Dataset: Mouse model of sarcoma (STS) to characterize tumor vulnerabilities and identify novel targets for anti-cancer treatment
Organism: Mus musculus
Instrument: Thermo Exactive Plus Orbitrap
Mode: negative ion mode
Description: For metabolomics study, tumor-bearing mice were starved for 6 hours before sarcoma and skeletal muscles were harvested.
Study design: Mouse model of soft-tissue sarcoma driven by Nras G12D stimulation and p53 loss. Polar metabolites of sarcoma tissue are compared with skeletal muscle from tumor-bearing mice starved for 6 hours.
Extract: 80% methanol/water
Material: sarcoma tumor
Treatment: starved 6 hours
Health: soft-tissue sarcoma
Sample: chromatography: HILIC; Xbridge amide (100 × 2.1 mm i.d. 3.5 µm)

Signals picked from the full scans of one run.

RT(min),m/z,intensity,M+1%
2.21,766.380,1.6e4,-
2.21,210.044,1.5e4,-
2.21,126.003,1.4e4,-
2.21,163.040,1.3e4,-
2.21,794.411,1.2e4,-
2.21,306.040,7.1e3,-
2.23,181.051,1.7e5,11
2.23,293.033,1.5e5,-
2.23,283.083,9.5e4,21
2.23,256.077,2.6e4,-
2.23,420.348,2.3e4,-
2.23,228.000,1.9e4,-
2.23,399.312,1.8e4,-
2.23,411.270,1.7e4,-
2.23,176.039,1.5e4,-
2.23,198.033,1.4e4,-
2.23,191.020,7.0e3,-
2.25,96.922,1.4e5,-
2.25,121.041,6.9e4,-
2.25,222.077,1.2e4,-
2.27,416.338,9.8e4,22
2.27,483.380,5.6e4,16
2.27,459.336,4.4e4,35
2.27,172.142,3.0e4,-
2.27,263.059,1.9e4,-
2.27,142.051,1.4e4,-
2.27,144.970,6.9e3,-
2.27,710.317,6.3e3,-
2.30,423.327,3.3e4,21
2.30,142.973,3.0e4,-
2.30,74.033,2.0e4,-
2.30,180.016,9.2e3,-
2.30,191.108,6.7e3,-
2.32,297.280,4.1e4,-
2.32,368.317,3.6e4,-
2.32,738.346,2.7e4,29
2.32,88.919,2.0e4,-
2.32,165.041,1.6e4,-
2.32,102.028,1.5e4,-
2.32,216.088,7.9e3,-
2.34,116.928,1.3e5,-
2.34,137.036,5.2e4,-
2.34,72.943,4.4e4,-
2.34,461.348,4.2e4,-
2.34,140.976,3.4e4,-
2.34,195.976,1.8e4,-
2.34,105.044,1.7e4,-
2.34,313.079,8.8e3,-
2.36,70.946,3.9e4,-
2.38,110.899,2.4e4,-
2.40,88.996,2.7e5,-
2.40,437.304,2.2e5,29
2.40,168.014,2.0e5,-
2.40,117.929,1.0e5,-
2.40,112.955,9.0e4,-
2.40,148.980,7.3e4,-
2.40,199.038,5.9e4,-
2.40,140.986,5.5e4,-
2.40,232.119,3.9e4,-
2.40,152.884,3.5e4,-
2.40,172.991,3.1e4,-
2.40,421.143,3.1e4,-
2.40,146.028,3.0e4,-
2.40,152.039,3.0e4,-
2.40,127.040,2.8e4,-
2.40,216.981,2.5e4,-
2.42,94.981,2.7e5,-
2.42,152.002,1.9e5,-
2.42,146.983,1.8e5,-
2.42,325.185,1.7e5,18
2.42,311.169,1.5e5,10
2.42,129.056,1.3e5,-
2.42,155.002,1.1e5,-
2.42,198.024,9.0e4,-
2.42,79.957,8.5e4,-
2.42,178.018,7.6e4,-
2.42,115.921,7.1e4,-
2.42,171.027,6.3e4,-
2.42,339.200,4.5e4,-
2.42,297.153,4.3e4,-
2.42,534.356,3.8e4,32
2.42,111.020,3.4e4,-
2.42,215.054,3.4e4,-
2.42,95.976,3.3e4,-
2.42,211.001,3.2e4,-
2.42,212.002,2.7e4,-
2.42,230.965,1.2e4,-
2.42,215.023,1.0e4,-
2.44,95.952,1.9e5,-
2.44,132.868,1.2e5,-
2.44,165.019,6.1e4,-
2.44,153.982,4.9e4,-
2.44,106.981,4.3e4,-
2.44,167.017,3.2e4,-
2.44,136.863,3.0e4,-
2.46,134.865,5.4e4,-
2.46,398.320,2.7e4,-
2.46,123.020,2.7e4,-
2.46,133.992,1.6e4,-
2.46,173.005,1.2e4,-
2.46,126.003,1.1e4,-
2.48,240.000,1.0e5,-
2.48,89.006,1.0e5,-
2.48,390.314,6.8e4,-
2.48,311.296,6.0e4,-
2.48,80.965,5.0e4,-
2.48,114.934,4.9e4,-
2.48,144.067,3.1e4,-
2.50,114.936,1.9e5,-
2.50,126.905,1.3e5,-
2.50,135.945,7.5e4,-
2.50,714.303,4.1e4,-
2.50,118.927,3.4e4,-
2.50,125.991,2.8e4,-
2.50,716.302,1.2e4,-
2.52,158.912,3.8e4,-
2.52,160.911,3.4e4,-
2.52,124.971,2.8e4,-
2.52,701.515,2.6e4,-
2.52,377.283,1.5e4,-
2.54,197.032,1.9e5,-
2.54,223.039,7.2e4,-
2.54,126.998,6.4e4,-
2.54,167.013,6.2e4,-
2.54,300.040,5.7e4,-
2.54,146.028,4.4e4,-
2.54,182.013,3.1e4,-
2.54,163.908,2.9e4,-
2.54,131.035,2.7e4,-
2.54,126.996,2.3e4,-
2.54,392.311,1.4e4,-
2.54,71.060,1.2e4,-
2.54,313.052,1.1e4,-
2.56,89.052,3.0e5,-
2.56,125.001,1.9e5,-
2.56,79.957,9.6e4,-
2.56,152.996,8.3e4,-
2.56,180.034,6.7e4,-
2.56,181.000,6.5e4,-
2.56,192.067,5.8e4,-
2.56,174.023,5.1e4,-
2.56,147.066,3.2e4,-
2.56,135.971,1.3e4,-
2.58,89.016,1.4e5,-
2.58,487.367,1.2e5,-
2.58,89.042,1.1e5,-
2.58,104.018,2.2e4,-
2.58,196.024,1.7e4,-
2.58,110.899,1.3e4,-
2.58,179.989,1.2e4,-
2.60,89.033,2.8e5,-
2.60,89.015,2.7e5,-
2.60,125.929,7.4e4,-
2.60,108.902,3.7e4,-
2.60,203.989,3.6e4,-
2.60,72.943,3.2e4,-
2.60,153.992,2.7e4,-
2.60,248.973,2.5e4,-
2.62,83.025,5.5e4,-
2.62,372.304,4.1e4,-
2.62,489.363,4.0e4,-
2.62,742.334,2.1e4,-
2.62,142.973,2.0e4,-
2.64,488.371,3.6e4,-
2.64,293.176,3.3e4,-
2.64,137.940,2.6e4,-
2.64,248.080,2.5e4,-
2.66,117.019,2.4e5,-
2.66,773.538,2.0e5,49
2.66,223.997,1.9e5,-
2.66,189.004,1.2e5,-
2.66,161.009,5.0e4,-
2.66,119.976,2.5e4,-
2.68,111.009,2.6e5,-
2.68,263.041,2.5e5,-
2.68,857.523,2.1e5,46
2.68,145.014,1.9e5,-
2.68,178.000,1.6e5,-
2.68,861.554,1.6e5,63
2.68,85.029,1.4e5,-
2.68,295.067,1.3e5,-
2.68,833.522,1.2e5,-
2.68,859.538,1.1e5,53
2.68,192.067,1.0e5,-
2.68,259.023,9.3e4,-
2.68,115.004,9.2e4,-
2.68,881.523,9.1e4,89
2.68,416.330,8.1e4,-
2.68,114.020,8.0e4,-
2.68,806.501,7.5e4,28
2.68,552.273,7.5e4,-
2.68,83.014,6.1e4,-
2.68,146.025,5.6e4,-
2.68,500.290,5.5e4,-
2.68,131.071,5.4e4,-
2.68,810.532,5.3e4,-
2.68,327.182,4.9e4,-
2.68,148.040,4.8e4,-
2.68,528.272,4.4e4,-
2.68,788.547,4.3e4,-
